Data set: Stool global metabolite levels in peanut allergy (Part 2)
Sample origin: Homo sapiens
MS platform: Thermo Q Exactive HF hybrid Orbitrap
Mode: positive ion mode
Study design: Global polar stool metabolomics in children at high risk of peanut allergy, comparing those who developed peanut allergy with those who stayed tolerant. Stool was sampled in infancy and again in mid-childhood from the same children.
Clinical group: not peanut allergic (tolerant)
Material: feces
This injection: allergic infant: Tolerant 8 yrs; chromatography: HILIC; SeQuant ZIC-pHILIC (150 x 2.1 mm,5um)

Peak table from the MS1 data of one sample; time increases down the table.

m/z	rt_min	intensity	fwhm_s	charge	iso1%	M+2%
144.081	7.56	1.5e5	13	-	-	-
408.163	7.56	1.5e5	15	-	-	-
275.140	7.56	1.3e5	9	-	-	-
172.061	7.56	1.1e5	25	-	-	-
476.237	7.56	1.1e5	30	-	-	-
255.096	7.56	1.1e5	6	-	-	-
275.195	7.59	4.2e5	21	-	-	-
136.998	7.59	3.0e5	18	-	-	-
259.178	7.59	2.4e5	21	-	-	-
269.123	7.59	1.2e5	12	-	-	-
98.097	7.59	1.2e5	10	-	-	-
132.130	7.61	5.0e5	10	-	-	-
222.133	7.61	4.9e5	23	-	-	-
227.139	7.61	4.6e5	36	-	-	-
244.128	7.61	2.1e5	17	-	-	-
186.043	7.61	2.0e5	15	-	-	-
275.137	7.61	1.6e5	12	-	-	-
430.278	7.61	1.6e5	12	-	-	-
241.083	7.61	1.3e5	11	-	-	-
263.063	7.61	1.3e5	10	-	-	-
170.056	7.64	1.7e5	13	-	-	-
102.056	7.64	1.6e5	11	-	-	-
270.143	7.64	1.5e5	20	-	-	-
324.131	7.64	1.3e5	38	-	-	-
263.065	7.64	1.3e5	11	-	-	-
211.133	7.64	1.3e5	11	-	-	-
222.134	7.66	6.1e5	21	-	-	-
275.198	7.66	5.9e5	16	1	21	-
276.106	7.66	5.1e5	18	-	-	-
210.112	7.66	5.0e5	18	-	-	-
247.153	7.66	4.9e5	11	-	-	-
227.140	7.66	4.5e5	25	-	-	-
208.114	7.66	4.2e5	5	-	-	-
187.085	7.66	4.0e5	11	-	-	-
229.143	7.66	3.4e5	15	-	-	-
212.038	7.66	3.1e5	13	-	-	-
280.140	7.66	2.8e5	15	-	-	-
201.088	7.66	2.7e5	8	-	-	-
254.115	7.66	2.3e5	15	-	-	-
228.088	7.66	2.2e5	19	-	-	-
144.070	7.66	2.0e5	19	-	-	-
238.128	7.66	2.0e5	36	-	-	-
194.103	7.66	1.8e5	26	-	-	-
274.093	7.66	1.8e5	17	-	-	-
258.107	7.66	1.8e5	11	-	-	-
133.100	7.66	1.7e5	17	-	-	-
324.127	7.66	1.5e5	47	-	-	-
226.119	7.66	1.5e5	24	-	-	-
189.076	7.66	1.2e5	15	-	-	-
404.166	7.66	1.2e5	11	-	-	-
281.113	7.66	1.0e5	20	-	-	-
222.088	7.66	1.0e5	8	-	-	-
239.115	7.69	6.0e5	18	1	10	-
256.137	7.69	4.6e5	23	-	-	-
239.113	7.69	4.0e5	18	1	15	-
196.061	7.69	3.9e5	18	-	-	-
152.071	7.69	3.8e5	37	-	-	-
159.066	7.69	3.7e5	16	-	-	-
260.150	7.69	3.7e5	21	-	-	-
197.093	7.69	3.7e5	19	-	-	-
247.155	7.69	3.6e5	13	-	-	-
244.130	7.69	3.4e5	23	-	-	-
254.112	7.69	2.9e5	18	-	-	-
194.082	7.69	2.8e5	10	-	-	-
245.112	7.69	2.7e5	15	-	-	-
280.138	7.69	2.7e5	38	-	-	-
295.120	7.69	2.4e5	11	-	-	-
198.113	7.69	2.3e5	16	-	-	-
173.129	7.69	2.3e5	24	-	-	-
262.117	7.69	2.2e5	13	-	-	-
238.108	7.69	2.0e5	20	-	-	-
172.061	7.69	2.0e5	12	-	-	-
240.088	7.69	1.8e5	16	-	-	-
258.132	7.69	1.8e5	21	-	-	-
283.128	7.69	1.4e5	15	-	-	-
165.076	7.69	1.3e5	11	-	-	-
255.144	7.69	1.1e5	15	-	-	-
195.113	7.69	1.1e5	19	-	-	-
195.076	7.69	1.1e5	6	-	-	-
306.192	7.69	1.1e5	20	-	-	-
210.075	7.72	3.9e5	10	-	-	-
256.140	7.72	3.5e5	31	-	-	-
246.144	7.72	2.8e5	47	-	-	-
144.045	7.72	2.7e5	10	-	-	-
245.114	7.72	2.6e5	33	-	-	-
134.107	7.72	2.4e5	17	-	-	-
261.093	7.72	2.3e5	22	-	-	-
284.134	7.72	2.1e5	14	-	-	-
224.093	7.72	2.1e5	9	-	-	-
260.160	7.72	2.1e5	12	-	-	-
274.091	7.72	1.9e5	8	-	-	-
142.087	7.72	1.8e5	10	-	-	-
213.123	7.72	1.8e5	8	-	-	-
246.096	7.72	1.7e5	5	-	-	-
129.055	7.72	1.6e5	17	-	-	-
210.087	7.72	1.5e5	24	-	-	-
289.086	7.72	1.4e5	7	-	-	-
259.092	7.72	1.4e5	8	-	-	-
284.112	7.72	1.4e5	20	-	-	-
332.133	7.72	1.3e5	22	-	-	-
